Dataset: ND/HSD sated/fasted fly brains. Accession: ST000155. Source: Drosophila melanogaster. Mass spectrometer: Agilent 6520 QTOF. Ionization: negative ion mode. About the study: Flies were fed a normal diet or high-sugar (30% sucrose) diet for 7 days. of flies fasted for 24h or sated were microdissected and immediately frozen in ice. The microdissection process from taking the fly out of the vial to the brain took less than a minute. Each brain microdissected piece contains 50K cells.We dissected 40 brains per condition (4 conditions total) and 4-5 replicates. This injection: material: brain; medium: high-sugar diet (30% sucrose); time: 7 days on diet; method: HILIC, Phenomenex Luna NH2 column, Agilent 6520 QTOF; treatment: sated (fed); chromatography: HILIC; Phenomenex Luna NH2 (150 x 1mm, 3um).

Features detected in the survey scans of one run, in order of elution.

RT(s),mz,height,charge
112,176.928,9.5e2,-
112,796.548,7.8e2,-
112,401.265,7.7e2,-
112,350.241,7.6e2,-
113,822.582,2.8e3,1
113,700.512,1.7e3,-
113,685.526,1.4e3,-
113,703.544,1.3e3,-
113,473.283,1.1e3,-
113,724.514,1.1e3,-
113,710.477,1.0e3,-
113,267.108,9.4e2,-
113,249.025,9.4e2,-
113,719.510,8.7e2,-
114,679.317,2.3e3,1
114,686.488,1.6e3,-
114,156.950,1.3e3,-
114,204.913,9.3e2,-
114,762.529,8.5e2,-
114,770.567,7.8e2,-
115,596.530,3.0e3,-
115,581.342,2.0e3,-
115,176.982,1.6e3,-
115,254.958,8.2e2,-
116,623.570,3.2e3,-
116,595.542,2.5e3,-
116,597.507,1.8e3,-
116,654.575,8.1e2,-
117,657.497,1.1e3,-
117,529.464,9.0e2,-
117,311.083,7.5e2,-
119,255.235,3.2e3,-
119,651.600,1.5e3,-
119,823.584,9.6e2,-
120,507.491,8.8e2,-
120,586.504,8.4e2,-
120,373.052,7.7e2,-
121,625.554,3.1e3,-
121,379.223,1.2e3,-
121,457.327,9.4e2,-
121,269.035,8.9e2,-
121,613.535,7.6e2,-
122,424.330,3.0e3,-
122,698.412,2.3e3,-
122,626.558,2.2e3,-
122,538.518,1.9e3,-
122,596.333,1.5e3,-
122,199.166,1.5e3,-
122,534.488,1.0e3,-
122,616.508,7.5e2,-
123,253.217,2.9e3,-
123,447.136,1.4e3,-
123,122.968,1.1e3,-
123,731.556,9.4e2,-
123,439.320,8.8e2,-
123,306.209,7.6e2,-
124,848.604,3.1e3,1
124,597.512,1.6e3,-
124,193.044,1.4e3,-
124,311.240,1.3e3,-
124,723.492,1.2e3,-
124,804.571,1.1e3,-
124,367.342,8.4e2,-
124,201.123,7.8e2,-
125,227.202,1.8e3,-
125,186.114,1.8e3,-
125,652.596,1.5e3,-
125,545.456,1.4e3,-
125,673.271,1.4e3,-
125,734.406,1.2e3,-
125,724.500,1.1e3,-
125,585.512,1.1e3,-
125,360.195,9.5e2,-
125,373.045,7.6e2,-
125,590.498,7.6e2,-
126,255.239,3.2e3,-
126,314.269,2.8e3,-
126,385.179,2.7e3,-
126,508.477,1.7e3,-
126,355.170,1.5e3,-
126,830.603,1.4e3,1
126,170.118,1.4e3,-
126,378.218,1.3e3,-
126,242.175,1.2e3,-
126,360.200,1.1e3,-
126,364.357,9.1e2,-
126,473.276,8.3e2,-
126,594.576,8.2e2,-
126,675.492,8.1e2,-
126,363.222,8.0e2,-
126,210.148,7.7e2,-
127,591.582,3.0e3,-
127,793.562,2.8e3,-
127,339.230,2.5e3,-
127,370.260,2.2e3,-
127,630.552,2.0e3,-
127,604.524,1.9e3,1
127,277.229,1.9e3,-
127,388.271,1.1e3,-
127,1030.011,1.0e3,-
127,784.573,9.5e2,-
127,613.544,9.0e2,-
127,367.220,8.2e2,-
127,358.287,8.0e2,-
127,253.035,7.6e2,-
127,757.562,7.6e2,-
128,393.214,3.1e3,-
128,290.212,2.5e3,-
128,598.509,2.2e3,-
128,308.223,2.0e3,-
128,544.452,2.0e3,-
128,832.590,1.7e3,1
128,374.293,1.5e3,-
128,199.163,1.4e3,-
128,795.556,1.3e3,-
128,701.508,1.0e3,-
128,409.209,9.7e2,-
128,858.589,9.4e2,-
128,674.487,9.2e2,-
128,371.070,8.9e2,-
128,549.537,8.8e2,-
128,91.023,7.7e2,-
128,616.516,7.5e2,-
129,699.490,2.9e3,1
129,592.575,2.8e3,1
129,366.337,2.5e3,-
129,362.210,1.8e3,-
129,575.490,1.7e3,-
129,387.274,1.5e3,-
129,302.284,1.4e3,-
129,806.569,1.3e3,1
129,562.517,1.2e3,-
129,576.495,1.2e3,-
129,311.234,1.1e3,-
129,507.486,1.1e3,-
129,702.533,1.1e3,-
129,334.308,9.3e2,-
129,805.580,8.3e2,-
129,631.540,8.3e2,-
129,311.079,7.6e2,-
130,350.243,1.9e3,-
130,186.973,1.7e3,-
130,756.557,1.7e3,-
130,176.065,1.6e3,-
130,297.049,1.5e3,-
130,352.244,1.2e3,-
130,254.094,1.2e3,-
130,389.264,1.1e3,-
130,299.031,9.9e2,-
130,704.460,9.3e2,-
130,860.601,8.9e2,1
130,731.552,8.0e2,-
131,629.553,3.0e3,-
131,697.477,2.8e3,-
131,711.305,2.1e3,1
131,346.216,1.9e3,-
131,673.476,1.9e3,-
131,373.278,1.5e3,-
131,725.511,1.3e3,-
131,395.213,1.2e3,-
131,326.234,1.1e3,-
131,782.562,1.0e3,-
131,425.326,1.0e3,-
131,411.264,1.0e3,-
131,566.347,9.9e2,-
131,291.217,9.0e2,-
131,211.047,8.8e2,-
131,321.214,8.7e2,-
132,421.155,3.2e3,1
132,379.218,2.1e3,-
132,758.566,1.8e3,-
132,834.586,1.4e3,1
132,334.233,1.2e3,-
132,328.249,1.2e3,-
132,672.471,9.7e2,-
132,321.217,9.6e2,-
132,446.202,8.6e2,-
133,332.233,3.2e3,-
133,348.229,2.9e3,-
133,330.222,2.5e3,1
133,193.040,1.1e3,-
133,225.028,8.9e2,-
133,373.107,8.0e2,-
134,391.206,2.4e3,-
134,308.222,2.0e3,-
134,546.458,1.2e3,-
134,386.252,9.4e2,-
134,255.088,7.5e2,-
135,364.225,1.6e3,-
135,423.156,1.3e3,-
135,595.538,1.0e3,-
135,375.210,9.9e2,-
135,757.565,9.5e2,-
136,267.110,1.4e3,-
136,402.310,1.4e3,-
136,150.984,1.2e3,-
137,535.361,8.4e2,-
138,219.174,2.0e3,-
138,310.305,1.0e3,-
139,337.216,7.5e2,-
